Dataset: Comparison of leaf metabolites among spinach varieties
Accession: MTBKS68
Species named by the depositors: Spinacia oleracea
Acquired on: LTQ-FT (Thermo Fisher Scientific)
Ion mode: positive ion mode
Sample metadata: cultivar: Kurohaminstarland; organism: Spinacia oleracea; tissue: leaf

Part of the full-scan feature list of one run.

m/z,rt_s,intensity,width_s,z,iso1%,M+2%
573.105,436,6.2e4,16,-,-,-
423.016,439,1.0e5,8,-,-,-
552.176,439,5.9e4,50,1,17,-
230.990,444,2.3e5,23,-,-,-
150.058,444,6.6e4,10,-,-,-
423.016,446,1.2e5,6,-,-,-
210.061,449,1.6e5,19,-,-,-
230.990,451,2.2e5,8,1,7,-
402.087,453,9.2e4,19,1,12,-
423.017,457,1.2e5,18,1,12,-
360.149,458,1.4e5,39,1,21,-
230.990,460,1.9e5,24,-,-,-
378.035,460,1.3e5,31,-,-,-
210.061,465,1.0e5,15,-,-,-
235.180,469,6.6e4,32,-,-,-
381.079,472,6.4e4,28,1,17,-
360.150,478,1.1e5,9,-,-,-
360.150,489,1.0e5,28,-,-,-
378.035,522,1.3e5,52,1,17,-
360.150,543,5.9e4,21,-,-,-
235.180,547,8.2e4,88,1,20,-
378.035,553,1.2e5,19,-,-,-
378.035,576,1.3e5,37,-,-,-
235.180,582,7.4e4,75,-,-,-
308.091,598,1.5e6,5,1,14,-
664.115,598,2.1e5,5,-,-,-
348.070,598,6.6e4,6,-,-,-
308.089,600,1.5e5,9,-,-,-
378.035,600,1.4e5,11,-,-,-
500.047,604,7.4e4,9,-,-,-
596.061,604,6.7e4,6,-,-,-
404.034,604,6.3e4,9,-,-,-
210.061,606,1.7e5,8,-,-,-
374.108,606,6.2e4,7,-,-,-
378.035,614,1.3e5,75,-,-,-
235.181,643,6.5e4,15,1,23,-
307.083,651,2.1e5,15,-,-,-
613.158,654,1.1e5,15,1,19,-
235.180,679,7.5e4,54,-,-,-
378.035,693,1.4e5,41,-,-,-
173.128,712,5.5e5,13,1,10,-
132.102,712,9.7e4,12,-,-,-
173.127,714,7.2e4,18,-,-,-
223.107,722,1.3e5,6,-,-,-
182.081,724,2.6e5,8,-,-,-
378.035,724,1.2e5,26,-,-,-
235.180,726,7.7e4,20,-,-,-
173.128,735,6.3e5,8,1,11,-
132.102,738,9.5e4,9,-,-,-
173.128,740,6.5e5,9,1,11,-
173.126,742,7.0e4,15,-,-,-
173.129,742,6.7e4,7,-,-,-
378.035,759,1.2e5,20,-,-,-
235.180,773,8.3e4,38,1,18,-
378.035,776,1.3e5,31,1,15,30
199.191,781,1.3e5,7,-,-,-
538.126,784,6.5e4,8,-,-,-
376.038,795,1.5e5,10,1,19,-
378.035,831,1.5e5,32,-,-,-
198.112,831,6.1e4,5,-,-,-
376.038,835,2.1e5,55,-,-,-
402.197,848,1.6e5,9,1,19,-
198.112,850,2.1e5,7,1,8,-
239.139,850,1.2e5,10,-,-,-
378.035,858,1.4e5,15,1,15,-
235.180,858,9.2e4,92,1,24,-
637.859,863,1.0e5,7,-,-,-
638.059,863,9.1e4,7,-,-,-
637.659,863,6.3e4,10,-,-,-
638.260,863,5.9e4,7,-,-,-
166.086,867,1.9e5,8,1,21,-
207.113,871,6.0e5,11,1,17,-
166.086,871,4.7e5,8,1,9,-
207.110,871,9.0e4,11,-,-,-
166.086,875,2.3e5,9,1,17,-
207.113,876,1.8e5,9,-,-,-
811.417,907,6.6e4,383,1,11,-
378.035,916,1.7e5,62,1,15,-
448.188,916,6.1e4,9,-,-,-
378.035,935,1.8e5,37,1,14,33
810.916,938,1.3e5,407,-,-,-
810.414,946,1.6e5,596,-,-,-
235.180,948,1.2e5,11,1,20,-
645.249,953,8.3e4,13,1,30,-
262.618,969,6.1e4,5,-,-,-
378.035,979,1.8e5,12,-,-,-
336.816,982,7.5e4,12,3,39,-
517.227,984,6.5e4,9,1,26,-
386.202,986,1.0e5,7,-,-,-
385.185,994,6.2e4,8,1,23,-
965.276,1000,1.7e5,8,1,45,16
205.097,1014,5.4e5,9,1,18,-
376.038,1014,2.5e5,176,-,-,-
378.035,1014,1.8e5,34,-,-,-
593.197,1016,1.5e5,13,1,22,-
205.097,1017,9.4e5,8,1,10,-
246.123,1017,3.9e5,10,1,10,-
409.187,1017,1.5e5,6,1,18,-
737.239,1020,1.1e5,10,1,37,-
205.094,1020,7.2e4,12,-,-,-
